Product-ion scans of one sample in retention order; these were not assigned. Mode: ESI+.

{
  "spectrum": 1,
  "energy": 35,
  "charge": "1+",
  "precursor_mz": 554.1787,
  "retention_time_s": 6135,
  "mz_values": [537.4340, 536.7764, 535.5918, 522.8646, 519.2554, 505.4385, 419.1370, 370.9471, 286.8657, 242.9544],
  "intensity_values": [100, 26, 25, 36, 14, 32, 14, 24, 12, 12]
}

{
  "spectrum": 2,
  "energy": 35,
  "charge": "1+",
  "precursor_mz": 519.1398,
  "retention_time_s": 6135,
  "mz_values": [503.1711, 502.5226, 501.4589, 486.9827, 463.1327, 445.3005, 341.1331, 299.0679, 281.1804, 221.1176],
  "intensity_values": [90, 33, 7, 12, 5, 6, 6, 6, 100, 6]
}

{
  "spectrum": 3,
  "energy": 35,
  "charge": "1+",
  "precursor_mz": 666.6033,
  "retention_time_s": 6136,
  "mz_values": [648.5978, 643.1690, 638.2327, 635.2881, 617.4398, 610.4637, 603.3911, 589.6412, 487.5474, 311.3062],
  "intensity_values": [100, 16, 15, 18, 34, 25, 14, 17, 14, 38]
}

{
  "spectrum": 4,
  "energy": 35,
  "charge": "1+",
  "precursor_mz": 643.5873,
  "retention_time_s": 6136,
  "mz_values": [626.2727, 625.1849, 612.4995, 607.4345, 597.8151, 573.2719, 539.3456, 391.9412, 373.4603, 371.2087],
  "intensity_values": [100, 49, 10, 16, 16, 24, 13, 12, 20, 10]
}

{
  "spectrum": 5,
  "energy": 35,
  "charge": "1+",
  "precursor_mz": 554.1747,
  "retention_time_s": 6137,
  "mz_values": [537.4262, 536.7913, 535.3377, 523.4427, 522.6462, 505.3126, 479.4279, 371.0882, 311.2314, 300.6767],
  "intensity_values": [72, 100, 48, 20, 15, 15, 19, 24, 13, 14]
}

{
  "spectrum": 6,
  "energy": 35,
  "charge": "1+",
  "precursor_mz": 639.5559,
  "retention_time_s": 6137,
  "mz_values": [623.4624, 622.4169, 621.4380, 612.4636, 611.5257, 605.4372, 591.2468, 389.3412, 372.3361, 369.3160],
  "intensity_values": [15, 100, 77, 27, 40, 15, 11, 36, 16, 32]
}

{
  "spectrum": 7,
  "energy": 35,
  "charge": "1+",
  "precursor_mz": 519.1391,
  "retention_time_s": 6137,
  "mz_values": [503.0277, 501.4866, 500.4626, 469.3331, 463.2188, 431.4291, 414.9866, 298.7654, 281.0870, 246.8411],
  "intensity_values": [100, 18, 6, 11, 7, 6, 16, 4, 65, 4]
}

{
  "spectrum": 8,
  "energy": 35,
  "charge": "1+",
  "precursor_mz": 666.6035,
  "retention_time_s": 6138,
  "mz_values": [650.6008, 649.2686, 639.7678, 623.4244, 618.5816, 613.3615, 598.7620, 471.3365, 415.2117, 293.0431],
  "intensity_values": [10, 100, 16, 12, 11, 39, 24, 19, 19, 10]
}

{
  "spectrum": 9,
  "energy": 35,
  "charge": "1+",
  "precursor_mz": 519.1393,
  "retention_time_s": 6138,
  "mz_values": [503.0705, 501.7278, 500.6978, 487.0757, 463.3112, 322.0631, 298.7758, 281.1436, 257.2206],
  "intensity_values": [75, 7, 6, 6, 3, 6, 3, 100, 4]
}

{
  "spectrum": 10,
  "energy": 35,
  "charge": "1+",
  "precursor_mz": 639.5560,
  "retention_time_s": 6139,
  "mz_values": [622.5853, 621.5640, 612.5176, 611.5703, 591.2883, 406.9221, 390.3311, 389.1991, 371.3837, 369.3990],
  "intensity_values": [100, 46, 47, 44, 18, 23, 33, 42, 40, 27]
}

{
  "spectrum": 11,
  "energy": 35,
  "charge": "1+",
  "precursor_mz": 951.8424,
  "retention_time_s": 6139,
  "mz_values": [936.9118, 935.7202, 831.1924, 771.9177, 712.3026, 698.7322, 697.7263, 477.2371, 431.2847, 329.2440],
  "intensity_values": [100, 67, 24, 9, 8, 7, 11, 7, 11, 9]
}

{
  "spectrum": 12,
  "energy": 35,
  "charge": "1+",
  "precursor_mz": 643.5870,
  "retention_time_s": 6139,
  "mz_values": [627.2675, 626.5354, 615.8118, 613.2629, 609.1527, 591.3589, 577.3900, 565.3712, 523.2365, 409.3460],
  "intensity_values": [100, 49, 12, 16, 13, 10, 13, 12, 34, 14]
}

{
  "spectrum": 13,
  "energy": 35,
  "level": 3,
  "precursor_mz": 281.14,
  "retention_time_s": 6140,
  "mz_values": [265.0798, 249.0421],
  "intensity_values": [100, 23]
}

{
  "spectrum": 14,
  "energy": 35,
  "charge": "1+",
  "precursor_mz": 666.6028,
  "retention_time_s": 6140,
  "mz_values": [650.5804, 649.4496, 625.5104, 623.4116, 621.5193, 618.6210, 605.3838, 597.2570, 389.2151, 311.2556],
  "intensity_values": [12, 100, 12, 8, 19, 9, 8, 12, 25, 11]
}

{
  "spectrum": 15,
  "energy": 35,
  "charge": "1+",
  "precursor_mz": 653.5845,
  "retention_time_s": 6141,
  "mz_values": [635.7812, 604.3320, 599.6956, 467.4701, 443.4480, 401.4498, 389.3469, 383.8681, 383.2197, 335.2497],
  "intensity_values": [100, 9, 16, 9, 18, 7, 20, 8, 26, 13]
}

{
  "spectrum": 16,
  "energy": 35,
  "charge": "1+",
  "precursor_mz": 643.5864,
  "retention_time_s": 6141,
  "mz_values": [627.3659, 626.4431, 613.2460, 609.1580, 589.0939, 533.8313, 523.2304, 419.2944, 371.1407, 285.3353],
  "intensity_values": [100, 56, 22, 23, 15, 10, 76, 18, 10, 8]
}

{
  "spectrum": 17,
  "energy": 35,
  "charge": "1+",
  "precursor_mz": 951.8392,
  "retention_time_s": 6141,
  "mz_values": [936.8962, 936.1648, 935.4031, 891.2486, 831.3286, 727.6168, 449.1707, 434.3631, 431.1491, 401.2698],
  "intensity_values": [100, 14, 61, 6, 28, 6, 5, 6, 6, 10]
}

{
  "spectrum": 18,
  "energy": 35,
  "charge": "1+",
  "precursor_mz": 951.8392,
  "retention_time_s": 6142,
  "mz_values": [937.9427, 937.2333, 936.3404, 865.5114, 848.1800, 832.3532, 831.5535, 699.2007, 594.8820, 432.0872],
  "intensity_values": [100, 27, 86, 5, 7, 6, 5, 7, 11, 7]
}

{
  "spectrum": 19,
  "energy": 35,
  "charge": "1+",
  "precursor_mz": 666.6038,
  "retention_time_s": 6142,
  "mz_values": [649.5248, 632.5675, 625.6569, 573.7094, 530.4513, 511.4139, 424.4314, 407.3806, 389.1107, 388.3260],
  "intensity_values": [100, 13, 15, 41, 17, 20, 12, 21, 27, 15]
}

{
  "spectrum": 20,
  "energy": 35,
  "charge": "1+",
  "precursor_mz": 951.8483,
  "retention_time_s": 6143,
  "mz_values": [937.9857, 937.0566, 936.2713, 854.0246, 832.2811, 702.9296, 668.6226, 644.8948, 552.3499, 313.3784],
  "intensity_values": [100, 66, 60, 18, 13, 6, 21, 7, 5, 19]
}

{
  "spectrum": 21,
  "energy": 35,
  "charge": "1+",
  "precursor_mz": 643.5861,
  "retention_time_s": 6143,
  "mz_values": [627.3564, 613.9286, 613.1880, 595.3463, 523.1511, 497.2170, 419.2596, 371.1302, 315.0626, 208.9781],
  "intensity_values": [48, 42, 42, 100, 55, 100, 89, 41, 40, 79]
}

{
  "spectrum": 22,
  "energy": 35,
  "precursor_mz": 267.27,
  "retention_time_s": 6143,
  "mz_values": [249.1265, 192.9849, 165.1719, 151.0112, 137.1371, 123.1081, 110.8855, 109.0514, 96.9549, 95.0643],
  "intensity_values": [100, 6, 6, 8, 9, 12, 10, 10, 14, 7]
}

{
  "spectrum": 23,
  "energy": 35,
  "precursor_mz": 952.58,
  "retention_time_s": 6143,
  "mz_values": [937.0179, 935.8162, 934.9222, 831.3337, 701.5500, 697.5626, 652.8478, 521.3488, 431.1526, 329.1989],
  "intensity_values": [14, 100, 10, 16, 9, 3, 3, 5, 6, 4]
}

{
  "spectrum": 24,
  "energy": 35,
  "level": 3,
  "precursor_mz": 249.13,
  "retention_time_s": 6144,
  "mz_values": [231.2004, 221.0995, 213.2267, 151.1284, 137.2328, 123.0479, 110.1901, 109.1386, 94.9254, 80.8779],
  "intensity_values": [75, 28, 25, 47, 73, 33, 37, 51, 100, 33]
}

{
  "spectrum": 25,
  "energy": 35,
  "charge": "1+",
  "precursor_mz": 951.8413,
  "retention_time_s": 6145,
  "mz_values": [935.9316, 933.5903, 728.5314, 701.7216, 697.7295, 431.1730],
  "intensity_values": [100, 7, 4, 5, 9, 8]
}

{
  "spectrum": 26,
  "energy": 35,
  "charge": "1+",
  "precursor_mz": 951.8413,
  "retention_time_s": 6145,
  "mz_values": [938.1182, 937.2513, 936.3504, 832.5696, 653.6876, 593.2737, 477.3380, 461.9780, 433.4203, 412.4188],
  "intensity_values": [100, 31, 65, 37, 11, 13, 17, 13, 23, 9]
}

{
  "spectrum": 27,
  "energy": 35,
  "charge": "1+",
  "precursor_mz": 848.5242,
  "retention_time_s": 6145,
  "mz_values": [831.4958, 830.7853, 791.8915, 787.3382, 743.3887, 727.3959, 551.1036, 460.8394, 419.2070, 373.2531],
  "intensity_values": [100, 8, 7, 11, 17, 26, 6, 8, 6, 16]
}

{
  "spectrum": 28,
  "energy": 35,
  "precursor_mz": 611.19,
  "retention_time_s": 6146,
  "mz_values": [593.5574, 592.6115, 579.3381, 577.1158, 561.4894, 370.9205, 356.0942, 355.0790, 281.1616, 267.1018],
  "intensity_values": [5, 12, 5, 5, 4, 7, 32, 100, 6, 17]
}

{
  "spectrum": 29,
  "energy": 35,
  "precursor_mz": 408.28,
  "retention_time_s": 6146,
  "mz_values": [391.2881, 390.4512, 389.3745, 380.3789, 377.3045, 365.1404, 358.9714, 297.2197, 287.0226, 242.1175],
  "intensity_values": [18, 46, 16, 17, 100, 9, 46, 6, 7, 9]
}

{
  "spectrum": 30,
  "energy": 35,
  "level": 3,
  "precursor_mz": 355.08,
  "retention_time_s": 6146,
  "mz_values": [339.1008, 307.5509, 285.0173, 267.0490],
  "intensity_values": [4, 4, 13, 100]
}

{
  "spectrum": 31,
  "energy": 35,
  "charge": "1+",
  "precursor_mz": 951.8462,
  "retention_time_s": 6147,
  "mz_values": [935.9553, 884.1295, 765.7312, 677.6755, 550.3051, 489.0894, 449.1816, 447.2692, 433.0187, 428.9817],
  "intensity_values": [100, 8, 4, 7, 6, 8, 4, 3, 16, 5]
}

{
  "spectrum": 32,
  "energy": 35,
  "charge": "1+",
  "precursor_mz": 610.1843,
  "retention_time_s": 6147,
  "mz_values": [593.6337, 592.7285, 578.0529, 576.8459, 561.3196, 356.0414, 355.1071, 281.1689, 267.1302, 221.1922],
  "intensity_values": [9, 13, 3, 4, 5, 33, 100, 4, 12, 5]
}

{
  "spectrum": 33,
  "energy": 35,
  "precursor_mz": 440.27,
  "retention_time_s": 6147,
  "mz_values": [423.3015, 421.7227, 409.2617, 408.0779, 393.3174, 362.3977, 353.1423, 237.2465, 195.2141, 151.0100],
  "intensity_values": [24, 100, 55, 19, 10, 8, 9, 9, 9, 8]
}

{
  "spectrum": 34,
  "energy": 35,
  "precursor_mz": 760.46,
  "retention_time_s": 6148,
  "mz_values": [743.3329, 741.9732, 729.5755, 726.5948, 715.1451, 674.3087, 639.2365, 570.4637, 267.2700, 224.9343],
  "intensity_values": [100, 8, 7, 5, 6, 10, 13, 6, 9, 14]
}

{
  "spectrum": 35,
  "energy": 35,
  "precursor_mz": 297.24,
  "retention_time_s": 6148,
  "mz_values": [280.0773, 279.2660, 261.1484, 211.0905],
  "intensity_values": [3, 100, 4, 16]
}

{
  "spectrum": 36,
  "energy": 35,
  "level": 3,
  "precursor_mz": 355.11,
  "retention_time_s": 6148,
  "mz_values": [339.0496, 284.8939, 267.1196, 187.5413],
  "intensity_values": [8, 11, 100, 4]
}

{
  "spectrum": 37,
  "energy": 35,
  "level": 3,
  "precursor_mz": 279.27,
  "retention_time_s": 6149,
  "mz_values": [261.2290, 243.2906, 221.1909, 219.2801, 217.3370, 205.0065, 203.2503, 183.0100, 151.1135, 111.0919],
  "intensity_values": [100, 23, 55, 19, 26, 20, 18, 22, 18, 19]
}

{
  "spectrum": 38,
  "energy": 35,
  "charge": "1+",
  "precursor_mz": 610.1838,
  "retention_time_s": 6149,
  "mz_values": [592.3309, 591.3378, 579.4581, 576.7451, 415.2836, 371.0598, 355.1305, 327.3368, 281.3226, 267.1873],
  "intensity_values": [17, 28, 4, 5, 4, 5, 100, 6, 7, 10]
}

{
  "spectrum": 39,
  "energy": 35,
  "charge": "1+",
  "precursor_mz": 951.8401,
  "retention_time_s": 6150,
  "mz_values": [936.4525, 935.7355, 876.9568, 863.7131, 851.6658, 847.8892, 757.7779, 697.6911, 449.2379, 430.9280],
  "intensity_values": [4, 100, 7, 5, 5, 4, 10, 4, 8, 4]
}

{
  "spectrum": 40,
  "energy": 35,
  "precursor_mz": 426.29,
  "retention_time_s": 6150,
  "mz_values": [408.0762, 395.2481, 391.0908, 376.9753, 376.2213, 363.2664, 359.1010, 354.8898, 188.2314, 181.9004],
  "intensity_values": [35, 64, 100, 10, 27, 15, 19, 11, 23, 19]
}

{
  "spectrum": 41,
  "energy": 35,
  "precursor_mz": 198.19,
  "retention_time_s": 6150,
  "mz_values": [180.1723, 127.9214, 124.9672, 114.0437, 106.9681, 100.0033, 96.9937, 95.0312, 82.9132, 81.0106],
  "intensity_values": [57, 54, 39, 56, 71, 41, 100, 50, 94, 50]
}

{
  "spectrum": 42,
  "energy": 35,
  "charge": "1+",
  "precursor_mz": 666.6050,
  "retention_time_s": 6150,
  "mz_values": [650.7114, 632.4191, 619.4603, 580.3244, 530.4766, 523.4977, 507.7218, 450.4341, 390.2901, 311.3051],
  "intensity_values": [100, 24, 45, 23, 15, 19, 15, 18, 16, 21]
}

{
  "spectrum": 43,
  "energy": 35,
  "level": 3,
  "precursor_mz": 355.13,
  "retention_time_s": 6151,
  "mz_values": [339.0888, 284.9422, 266.9794],
  "intensity_values": [4, 10, 100]
}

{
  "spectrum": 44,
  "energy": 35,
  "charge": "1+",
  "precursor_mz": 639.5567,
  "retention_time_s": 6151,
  "mz_values": [622.3270, 621.4570, 604.4625, 593.6926, 589.4782, 486.9044, 406.1465, 389.3541, 387.2292, 369.3416],
  "intensity_values": [25, 100, 22, 30, 27, 36, 20, 71, 23, 28]
}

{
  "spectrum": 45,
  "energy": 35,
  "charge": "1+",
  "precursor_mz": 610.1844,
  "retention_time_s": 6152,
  "mz_values": [592.7258, 591.9777, 591.3353, 577.3835, 561.3322, 401.1075, 370.9180, 359.9255, 355.1218, 267.1557],
  "intensity_values": [8, 4, 10, 6, 4, 5, 5, 5, 100, 11]
}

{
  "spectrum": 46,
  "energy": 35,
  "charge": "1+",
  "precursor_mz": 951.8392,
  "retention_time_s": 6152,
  "mz_values": [937.8999, 936.4717, 934.9107, 832.4981, 810.3858, 743.8526, 688.7244, 477.2357, 464.0725, 417.9449],
  "intensity_values": [100, 51, 6, 19, 14, 8, 10, 6, 6, 6]
}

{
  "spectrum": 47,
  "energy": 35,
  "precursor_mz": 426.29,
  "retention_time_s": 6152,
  "mz_values": [408.3371, 399.0825, 395.2860, 390.7849, 381.2671, 359.2106, 341.3812, 320.1220, 177.1774, 164.0067],
  "intensity_values": [100, 20, 76, 17, 72, 16, 30, 23, 26, 19]
}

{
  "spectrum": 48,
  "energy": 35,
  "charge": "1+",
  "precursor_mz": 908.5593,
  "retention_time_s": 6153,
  "mz_values": [891.5222, 890.9131, 890.1271, 822.4460, 787.3841, 743.5975, 741.0573, 637.1582, 477.3053, 373.1193],
  "intensity_values": [99, 21, 60, 20, 100, 18, 23, 22, 30, 20]
}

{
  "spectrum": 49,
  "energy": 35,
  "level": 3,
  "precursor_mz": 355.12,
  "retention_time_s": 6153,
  "mz_values": [338.9203, 284.9452, 267.1527],
  "intensity_values": [5, 12, 100]
}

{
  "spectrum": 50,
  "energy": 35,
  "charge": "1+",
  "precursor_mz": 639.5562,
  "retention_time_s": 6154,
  "mz_values": [621.5331, 608.7188, 597.4658, 450.1919, 407.0338, 389.3978, 387.3977, 371.3220, 369.0914, 249.1587],
  "intensity_values": [100, 47, 34, 23, 63, 91, 57, 49, 44, 23]
}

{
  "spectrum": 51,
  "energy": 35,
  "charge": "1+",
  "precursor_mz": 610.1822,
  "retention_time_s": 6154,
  "mz_values": [592.5320, 591.5065, 463.3994, 370.9515, 355.1235, 327.3546, 281.0980, 267.0789, 221.1215],
  "intensity_values": [5, 21, 3, 8, 100, 6, 10, 19, 3]
}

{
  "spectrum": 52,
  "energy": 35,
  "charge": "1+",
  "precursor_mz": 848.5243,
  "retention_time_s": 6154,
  "mz_values": [831.3467, 798.6986, 727.3817, 611.2659, 463.2662, 397.0855, 373.0789, 371.3307, 353.1580, 265.2140],
  "intensity_values": [100, 6, 9, 7, 5, 4, 4, 4, 6, 4]
}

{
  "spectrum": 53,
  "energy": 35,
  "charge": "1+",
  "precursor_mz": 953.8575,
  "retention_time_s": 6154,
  "mz_values": [938.8569, 936.9214, 833.0450, 832.1844, 729.6693, 704.5982, 697.5173, 667.2125, 656.7386, 405.3917],
  "intensity_values": [100, 84, 14, 13, 9, 19, 13, 20, 24, 13]
}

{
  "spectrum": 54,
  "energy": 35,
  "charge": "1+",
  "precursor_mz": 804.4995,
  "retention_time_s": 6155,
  "mz_values": [787.3979, 786.5853, 743.1458, 733.4746, 699.3697, 683.3954, 595.2286, 373.1821, 311.3411, 309.2864],
  "intensity_values": [100, 44, 9, 9, 9, 26, 9, 19, 10, 17]
}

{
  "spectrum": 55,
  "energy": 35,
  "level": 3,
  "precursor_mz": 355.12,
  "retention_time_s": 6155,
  "mz_values": [339.0821, 284.9000, 266.9960],
  "intensity_values": [5, 14, 100]
}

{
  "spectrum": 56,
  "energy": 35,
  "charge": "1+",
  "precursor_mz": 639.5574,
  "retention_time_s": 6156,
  "mz_values": [621.4076, 608.3121, 605.2242, 407.1619, 389.3171, 371.3376, 369.3597, 329.2971, 255.1672, 218.9975],
  "intensity_values": [100, 21, 17, 27, 96, 33, 19, 14, 11, 15]
}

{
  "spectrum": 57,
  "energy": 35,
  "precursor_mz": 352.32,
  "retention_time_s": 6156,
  "mz_values": [335.2323, 317.3195],
  "intensity_values": [100, 5]
}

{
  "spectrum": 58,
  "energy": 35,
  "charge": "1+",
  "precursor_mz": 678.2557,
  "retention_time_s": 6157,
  "mz_values": [661.3367, 660.7226, 607.6649, 589.1023, 287.3592],
  "intensity_values": [100, 17, 3, 9, 3]
}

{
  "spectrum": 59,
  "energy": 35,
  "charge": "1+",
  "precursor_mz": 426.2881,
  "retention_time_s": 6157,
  "mz_values": [408.9716, 408.1221, 398.4073, 386.2172, 381.4581, 380.4227, 339.4113, 322.9055, 313.8419, 201.9107],
  "intensity_values": [41, 100, 6, 13, 34, 17, 9, 8, 16, 8]
}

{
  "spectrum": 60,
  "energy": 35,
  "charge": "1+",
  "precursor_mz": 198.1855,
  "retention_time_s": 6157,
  "mz_values": [181.1284, 163.1102, 128.1317, 121.0827, 114.0543, 107.1130, 96.9863, 82.9567, 81.0046, 66.9258],
  "intensity_values": [31, 37, 36, 100, 49, 47, 43, 91, 36, 23]
}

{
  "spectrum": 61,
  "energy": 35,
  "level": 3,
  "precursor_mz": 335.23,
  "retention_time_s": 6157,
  "mz_values": [317.3140, 299.3228, 265.2341, 251.2210, 215.1578, 206.8973, 204.9221, 195.2770, 193.2163, 179.1511],
  "intensity_values": [100, 43, 10, 14, 6, 4, 6, 7, 12, 4]
}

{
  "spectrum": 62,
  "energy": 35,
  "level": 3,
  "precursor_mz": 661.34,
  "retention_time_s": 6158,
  "mz_values": [643.4159, 589.1721, 517.1495, 369.1287],
  "intensity_values": [4, 100, 11, 5]
}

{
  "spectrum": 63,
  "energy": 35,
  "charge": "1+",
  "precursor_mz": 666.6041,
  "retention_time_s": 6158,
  "mz_values": [649.6837, 648.6390, 647.7518, 620.9090, 599.6151, 557.6461, 553.4031, 531.5856, 480.7734, 430.4423],
  "intensity_values": [24, 100, 98, 22, 30, 21, 18, 16, 23, 17]
}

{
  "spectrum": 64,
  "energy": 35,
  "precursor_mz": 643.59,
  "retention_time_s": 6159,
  "mz_values": [626.3817, 625.4555, 611.9286, 593.8388, 585.0388, 573.2062, 549.5798, 508.4175, 470.0189, 434.0580],
  "intensity_values": [51, 100, 38, 72, 100, 25, 27, 34, 24, 57]
}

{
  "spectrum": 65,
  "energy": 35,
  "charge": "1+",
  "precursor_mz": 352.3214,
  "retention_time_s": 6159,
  "mz_values": [335.3137, 317.3395],
  "intensity_values": [100, 5]
}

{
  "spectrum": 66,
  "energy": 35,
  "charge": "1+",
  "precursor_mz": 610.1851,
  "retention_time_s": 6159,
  "mz_values": [592.6412, 507.2894, 371.0909, 356.0519, 355.0671, 284.9812, 281.1242, 268.0144, 267.0759, 221.1031],
  "intensity_values": [15, 4, 10, 38, 100, 4, 8, 5, 22, 5]
}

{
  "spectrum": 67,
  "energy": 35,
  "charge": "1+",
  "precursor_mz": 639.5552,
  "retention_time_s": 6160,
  "mz_values": [622.6527, 621.6689, 597.2433, 565.3037, 541.2082, 470.3590, 407.4307, 390.4047, 369.1973, 234.0073],
  "intensity_values": [100, 46, 44, 55, 77, 40, 82, 44, 66, 62]
}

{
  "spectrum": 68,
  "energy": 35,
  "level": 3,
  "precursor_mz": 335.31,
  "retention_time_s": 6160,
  "mz_values": [317.3932, 299.2701, 279.1326, 265.1698, 235.4203, 233.2245, 217.2959, 215.3011, 201.0684, 178.9492],
  "intensity_values": [100, 23, 8, 8, 13, 8, 14, 7, 7, 10]
}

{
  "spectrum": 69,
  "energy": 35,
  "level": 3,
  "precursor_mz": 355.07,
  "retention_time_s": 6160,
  "mz_values": [339.2101, 308.1794, 284.9904, 267.0939],
  "intensity_values": [7, 4, 8, 100]
}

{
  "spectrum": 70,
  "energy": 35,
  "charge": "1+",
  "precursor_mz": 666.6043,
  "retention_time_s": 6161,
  "mz_values": [648.7343, 647.6550, 631.3959, 621.7555, 617.2944, 599.8871, 595.4797, 529.3976, 410.2478, 311.7094],
  "intensity_values": [76, 100, 8, 9, 35, 13, 9, 17, 10, 9]
}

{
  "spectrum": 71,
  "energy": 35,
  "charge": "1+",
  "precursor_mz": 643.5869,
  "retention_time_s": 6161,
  "mz_values": [626.3223, 625.5508, 612.0397, 611.2211, 608.1140, 580.4083, 576.2445, 434.2681, 391.4665, 279.2322],
  "intensity_values": [100, 99, 43, 56, 36, 30, 71, 36, 57, 58]
}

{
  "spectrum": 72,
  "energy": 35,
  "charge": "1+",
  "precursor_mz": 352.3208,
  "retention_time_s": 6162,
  "mz_values": [335.2361, 317.2293],
  "intensity_values": [100, 5]
}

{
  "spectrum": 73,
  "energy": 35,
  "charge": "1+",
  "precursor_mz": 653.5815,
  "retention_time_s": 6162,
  "mz_values": [635.5615, 634.9534, 622.5640, 609.0103, 604.4973, 599.8439, 565.3511, 401.1871, 383.4075, 283.0970],
  "intensity_values": [100, 11, 12, 9, 9, 9, 12, 14, 70, 9]
}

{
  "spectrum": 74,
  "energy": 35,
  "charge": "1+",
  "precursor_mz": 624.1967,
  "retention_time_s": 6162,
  "mz_values": [606.8159, 605.6782, 592.3888, 588.4468, 579.2225, 575.5203, 574.8848, 563.5875, 549.5881, 540.3614],
  "intensity_values": [26, 31, 93, 100, 26, 36, 44, 23, 24, 45]
}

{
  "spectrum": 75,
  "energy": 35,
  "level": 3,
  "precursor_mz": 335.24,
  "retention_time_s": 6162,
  "mz_values": [317.2756, 299.3987, 279.2152, 265.2711, 251.2184, 233.2504, 179.0944, 175.1982, 165.1751, 137.0705],
  "intensity_values": [100, 37, 8, 11, 7, 13, 12, 7, 7, 9]
}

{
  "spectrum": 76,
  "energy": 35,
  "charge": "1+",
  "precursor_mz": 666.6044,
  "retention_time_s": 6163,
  "mz_values": [648.7051, 647.6855, 634.6964, 621.4026, 617.4921, 606.3071, 596.1727, 425.3994, 419.3736, 311.2986],
  "intensity_values": [100, 98, 14, 11, 18, 12, 17, 14, 9, 20]
}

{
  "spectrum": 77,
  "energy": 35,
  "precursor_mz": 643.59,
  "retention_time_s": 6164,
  "mz_values": [639.0258, 626.4324, 625.3864, 576.7971, 534.4957, 508.1237, 485.3705, 477.0309, 298.1060, 221.1372],
  "intensity_values": [20, 91, 100, 29, 23, 58, 20, 26, 41, 27]
}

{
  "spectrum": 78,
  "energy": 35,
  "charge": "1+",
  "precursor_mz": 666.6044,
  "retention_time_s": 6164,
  "mz_values": [650.2382, 649.4038, 639.6189, 635.9504, 623.4324, 584.5240, 473.7805, 411.7230, 387.2406, 263.2537],
  "intensity_values": [27, 100, 13, 12, 12, 9, 18, 18, 16, 11]
}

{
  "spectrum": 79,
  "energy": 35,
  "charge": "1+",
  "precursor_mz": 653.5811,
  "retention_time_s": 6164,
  "mz_values": [635.5806, 622.4365, 599.6362, 593.4489, 443.5003, 389.2318, 383.4494, 371.4561, 369.2612, 265.3113],
  "intensity_values": [100, 19, 13, 11, 21, 12, 57, 16, 14, 18]
}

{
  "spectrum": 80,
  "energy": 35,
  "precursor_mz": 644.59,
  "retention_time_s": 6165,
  "mz_values": [627.1419, 626.1648, 613.1310, 609.9941, 608.8719, 595.2287, 537.2996, 523.2095, 419.2107, 361.1666],
  "intensity_values": [100, 8, 17, 8, 7, 23, 7, 40, 7, 10]
}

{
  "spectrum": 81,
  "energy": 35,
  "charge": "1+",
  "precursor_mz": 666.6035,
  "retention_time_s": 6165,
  "mz_values": [649.8372, 648.7352, 642.2205, 625.4804, 621.4470, 617.9492, 593.4882, 588.4337, 417.4387, 406.7787],
  "intensity_values": [100, 92, 21, 44, 21, 24, 23, 24, 30, 67]
}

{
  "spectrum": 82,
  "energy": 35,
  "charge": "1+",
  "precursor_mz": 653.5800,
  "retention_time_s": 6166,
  "mz_values": [635.5466, 603.5339, 389.3996, 383.4530, 368.9598, 341.1794, 285.2932, 265.1873, 215.2092, 205.9933],
  "intensity_values": [100, 13, 20, 24, 14, 15, 17, 14, 12, 14]
}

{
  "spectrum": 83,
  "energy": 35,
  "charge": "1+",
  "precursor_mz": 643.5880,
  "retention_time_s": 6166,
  "mz_values": [628.6700, 627.2837, 626.5527, 613.2175, 597.5611, 577.1635, 523.2267, 491.1454, 409.3995, 225.1834],
  "intensity_values": [13, 100, 48, 14, 10, 33, 40, 15, 18, 13]
}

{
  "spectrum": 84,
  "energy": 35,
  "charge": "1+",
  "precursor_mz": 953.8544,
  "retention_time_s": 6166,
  "mz_values": [937.8936, 936.6017, 935.9524, 923.9803, 832.4189, 698.5091, 656.2721, 444.9793, 312.3133, 293.0711],
  "intensity_values": [100, 71, 15, 7, 16, 7, 7, 9, 6, 8]
}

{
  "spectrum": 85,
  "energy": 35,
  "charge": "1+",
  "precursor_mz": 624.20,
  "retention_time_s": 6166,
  "mz_values": [606.6699, 605.5577, 592.3564, 575.2943, 568.3998, 553.2584, 490.9139, 477.5195, 355.0215, 297.2777],
  "intensity_values": [56, 100, 41, 53, 33, 44, 67, 49, 80, 63]
}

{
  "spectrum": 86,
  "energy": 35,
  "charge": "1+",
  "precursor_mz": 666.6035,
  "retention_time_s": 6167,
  "mz_values": [649.6389, 648.9274, 637.3655, 636.2108, 600.7981, 516.2802, 514.5413, 430.9481, 409.0389, 309.2365],
  "intensity_values": [100, 32, 23, 36, 31, 21, 25, 26, 26, 22]
}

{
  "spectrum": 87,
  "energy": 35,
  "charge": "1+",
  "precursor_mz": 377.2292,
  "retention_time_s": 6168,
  "mz_values": [359.1791, 156.0407],
  "intensity_values": [3, 100]
}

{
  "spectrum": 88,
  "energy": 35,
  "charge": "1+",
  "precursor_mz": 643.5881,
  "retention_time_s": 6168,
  "mz_values": [627.3083, 626.3641, 609.0331, 595.2244, 580.9905, 577.1665, 523.1354, 512.7588, 419.3710, 319.1917],
  "intensity_values": [100, 29, 18, 11, 9, 23, 52, 26, 12, 14]
}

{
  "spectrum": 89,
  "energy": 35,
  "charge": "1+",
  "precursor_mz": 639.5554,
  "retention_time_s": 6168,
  "mz_values": [623.5191, 622.5979, 621.4550, 604.4384, 408.0466, 407.0182, 390.4286, 389.3177, 387.3881, 371.4019],
  "intensity_values": [16, 100, 20, 11, 12, 14, 18, 41, 13, 16]
}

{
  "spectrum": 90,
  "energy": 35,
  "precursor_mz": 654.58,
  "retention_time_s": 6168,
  "mz_values": [637.3805, 636.6634, 605.1633, 595.2015, 465.4011, 439.5030, 401.2615, 384.2723, 383.3849, 245.0422],
  "intensity_values": [100, 53, 34, 35, 46, 54, 94, 50, 74, 34]
}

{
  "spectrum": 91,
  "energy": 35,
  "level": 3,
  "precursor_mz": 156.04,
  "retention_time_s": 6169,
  "mz_values": [99.8504, 57.0721],
  "intensity_values": [100, 14]
}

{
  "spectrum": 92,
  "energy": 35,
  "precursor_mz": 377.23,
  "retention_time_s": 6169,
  "mz_values": [359.0679, 156.0074],
  "intensity_values": [10, 100]
}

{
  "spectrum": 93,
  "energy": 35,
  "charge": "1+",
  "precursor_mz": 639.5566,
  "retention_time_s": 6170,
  "mz_values": [623.5660, 622.5405, 609.5317, 591.4506, 573.4374, 408.3267, 407.6707, 406.4454, 390.2142, 389.2996],
  "intensity_values": [39, 100, 14, 17, 17, 21, 18, 19, 22, 62]
}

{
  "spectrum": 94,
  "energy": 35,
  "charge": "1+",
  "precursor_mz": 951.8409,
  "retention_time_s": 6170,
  "mz_values": [940.7795, 936.8430, 831.2463, 477.1481, 361.1282, 329.3792, 305.7622],
  "intensity_values": [10, 100, 52, 31, 13, 31, 22]
}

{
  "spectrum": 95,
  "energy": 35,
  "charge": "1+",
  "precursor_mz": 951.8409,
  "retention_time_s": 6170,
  "mz_values": [937.9789, 937.2029, 936.3591, 832.3418, 828.4108, 804.2022, 702.6895, 434.1558, 432.2916, 373.4352],
  "intensity_values": [51, 32, 100, 16, 6, 7, 6, 6, 8, 7]
}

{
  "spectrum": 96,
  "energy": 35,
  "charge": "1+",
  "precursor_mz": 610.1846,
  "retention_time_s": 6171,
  "mz_values": [595.1202, 593.6277, 562.2943, 357.1996, 356.0969, 355.0903, 283.1485, 281.2655, 268.0937, 267.1122],
  "intensity_values": [31, 18, 7, 73, 100, 78, 6, 6, 9, 19]
}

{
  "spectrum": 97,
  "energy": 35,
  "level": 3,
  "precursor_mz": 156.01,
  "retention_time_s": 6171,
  "mz_values": [99.8677, 57.0212],
  "intensity_values": [100, 19]
}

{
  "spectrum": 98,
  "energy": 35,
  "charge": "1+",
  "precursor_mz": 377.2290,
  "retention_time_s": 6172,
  "mz_values": [156.0232],
  "intensity_values": [100]
}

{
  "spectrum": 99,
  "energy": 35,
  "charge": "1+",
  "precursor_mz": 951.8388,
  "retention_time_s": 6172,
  "mz_values": [935.8301, 933.4924, 920.5611, 885.4597, 873.3979, 697.2126, 510.5203, 430.8079],
  "intensity_values": [100, 10, 4, 5, 5, 3, 4, 10]
}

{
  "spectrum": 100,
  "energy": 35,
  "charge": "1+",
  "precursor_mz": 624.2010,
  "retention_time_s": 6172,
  "mz_values": [606.9832, 605.5285, 588.3357, 575.5458, 553.3774, 465.4457, 463.4746, 455.2023, 430.3933, 374.8650],
  "intensity_values": [59, 100, 37, 44, 40, 52, 49, 53, 44, 32]
}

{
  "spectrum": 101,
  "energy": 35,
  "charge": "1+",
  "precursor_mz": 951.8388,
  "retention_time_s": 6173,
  "mz_values": [938.0550, 937.4187, 936.6403, 935.8604, 893.0577, 832.0999, 478.2900, 441.2844, 432.1149, 330.3665],
  "intensity_values": [83, 20, 100, 21, 9, 8, 8, 8, 7, 8]
}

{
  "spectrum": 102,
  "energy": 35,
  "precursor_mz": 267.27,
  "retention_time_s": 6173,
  "mz_values": [249.2058, 165.0565, 152.9796, 151.0877, 137.0453, 123.0175, 111.0844, 109.0644, 97.0189, 81.0974],
  "intensity_values": [100, 11, 10, 11, 9, 10, 7, 21, 7, 7]
}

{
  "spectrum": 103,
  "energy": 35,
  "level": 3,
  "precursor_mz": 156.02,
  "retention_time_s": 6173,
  "mz_values": [99.7484, 56.8754],
  "intensity_values": [100, 14]
}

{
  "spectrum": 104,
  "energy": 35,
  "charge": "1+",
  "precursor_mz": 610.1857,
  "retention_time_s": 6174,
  "mz_values": [592.5983, 591.5854, 370.9579, 355.1417, 281.0265, 267.0989],
  "intensity_values": [5, 9, 6, 100, 6, 12]
}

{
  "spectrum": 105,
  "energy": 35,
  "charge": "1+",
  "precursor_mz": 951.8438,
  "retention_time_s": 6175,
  "mz_values": [935.8915, 933.5964, 883.9907, 701.4416, 697.3288, 431.2332],
  "intensity_values": [100, 6, 5, 7, 6, 6]
}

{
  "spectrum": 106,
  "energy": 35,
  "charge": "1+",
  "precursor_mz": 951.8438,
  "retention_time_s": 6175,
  "mz_values": [937.0126, 936.3154, 935.3179, 831.2162, 828.7065, 702.6584, 447.2293, 432.3179, 431.2552, 329.1769],
  "intensity_values": [100, 51, 65, 39, 7, 9, 8, 8, 9, 12]
}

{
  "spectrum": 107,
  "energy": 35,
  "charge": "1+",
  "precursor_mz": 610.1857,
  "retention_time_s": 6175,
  "mz_values": [595.3300, 594.5796, 593.4217, 577.8771, 357.1837, 356.1577, 355.1305, 269.0638, 268.1156, 267.0587],
  "intensity_values": [27, 13, 25, 10, 87, 100, 97, 12, 12, 21]
}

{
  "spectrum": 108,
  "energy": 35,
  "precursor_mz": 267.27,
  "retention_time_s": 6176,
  "mz_values": [249.1759, 183.2339, 152.8562, 151.0962, 136.9813, 123.1199, 111.0845, 108.8949, 97.0858, 95.0261],
  "intensity_values": [100, 8, 26, 6, 11, 10, 12, 26, 22, 10]
}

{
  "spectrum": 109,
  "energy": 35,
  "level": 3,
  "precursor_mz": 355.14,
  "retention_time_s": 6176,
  "mz_values": [339.0781, 308.2306, 284.9601, 267.1179],
  "intensity_values": [7, 7, 20, 100]
}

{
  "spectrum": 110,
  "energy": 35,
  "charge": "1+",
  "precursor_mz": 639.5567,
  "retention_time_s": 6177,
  "mz_values": [622.4489, 621.3730, 611.9382, 603.4893, 563.2335, 407.0193, 389.3172, 373.2667, 371.3110, 369.3582],
  "intensity_values": [15, 60, 10, 13, 10, 20, 100, 10, 32, 44]
}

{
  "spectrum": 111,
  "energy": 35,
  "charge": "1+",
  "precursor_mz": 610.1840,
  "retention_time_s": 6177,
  "mz_values": [592.5044, 591.5468, 371.0641, 355.1385, 281.1626, 267.1181, 221.0821],
  "intensity_values": [4, 11, 6, 100, 8, 13, 4]
}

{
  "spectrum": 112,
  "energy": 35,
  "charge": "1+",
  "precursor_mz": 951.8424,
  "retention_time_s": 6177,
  "mz_values": [935.8929, 546.6409],
  "intensity_values": [100, 3]
}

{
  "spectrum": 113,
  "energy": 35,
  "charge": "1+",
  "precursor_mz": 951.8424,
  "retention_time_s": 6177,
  "mz_values": [937.3869, 936.7227, 935.3453, 877.0715, 831.4442, 702.3220, 609.4453, 432.1145, 431.1996, 311.2753],
  "intensity_values": [7, 100, 61, 6, 15, 8, 6, 7, 11, 8]
}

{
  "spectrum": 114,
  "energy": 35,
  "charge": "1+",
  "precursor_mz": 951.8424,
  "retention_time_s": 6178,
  "mz_values": [937.9558, 937.0159, 936.2929, 917.8709, 892.4642, 890.9543, 867.1776, 850.7849, 831.9196, 387.1644],
  "intensity_values": [100, 36, 80, 9, 25, 10, 11, 11, 13, 19]
}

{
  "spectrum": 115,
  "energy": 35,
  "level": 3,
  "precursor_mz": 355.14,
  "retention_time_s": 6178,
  "mz_values": [339.1500, 284.9498, 267.0227],
  "intensity_values": [5, 10, 100]
}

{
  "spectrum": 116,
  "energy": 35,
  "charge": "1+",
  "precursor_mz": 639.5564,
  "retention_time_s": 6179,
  "mz_values": [621.4854, 583.5744, 562.9668, 558.5903, 407.0149, 389.3660, 387.2543, 371.3076, 369.3735, 341.3667],
  "intensity_values": [99, 8, 11, 10, 42, 100, 10, 46, 27, 8]
}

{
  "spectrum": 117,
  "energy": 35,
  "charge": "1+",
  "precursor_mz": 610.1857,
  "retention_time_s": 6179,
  "mz_values": [592.7109, 591.8232, 489.1409, 355.1948, 285.1619, 281.1500, 266.9880],
  "intensity_values": [5, 7, 4, 100, 4, 5, 9]
}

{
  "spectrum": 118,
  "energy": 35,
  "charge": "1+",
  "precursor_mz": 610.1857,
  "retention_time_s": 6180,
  "mz_values": [593.4496, 592.6165, 561.0881, 372.1063, 370.8832, 356.2130, 355.0660, 280.9824, 267.1232, 221.0677],
  "intensity_values": [4, 7, 4, 3, 5, 29, 100, 5, 11, 4]
}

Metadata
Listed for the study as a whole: food metagenome, blank sample
Instrument: LTQ-FT (Thermo Fisher Scientific)
Sample: organism: food metagenome; food: Lactic acid bacteria beverages
Dataset: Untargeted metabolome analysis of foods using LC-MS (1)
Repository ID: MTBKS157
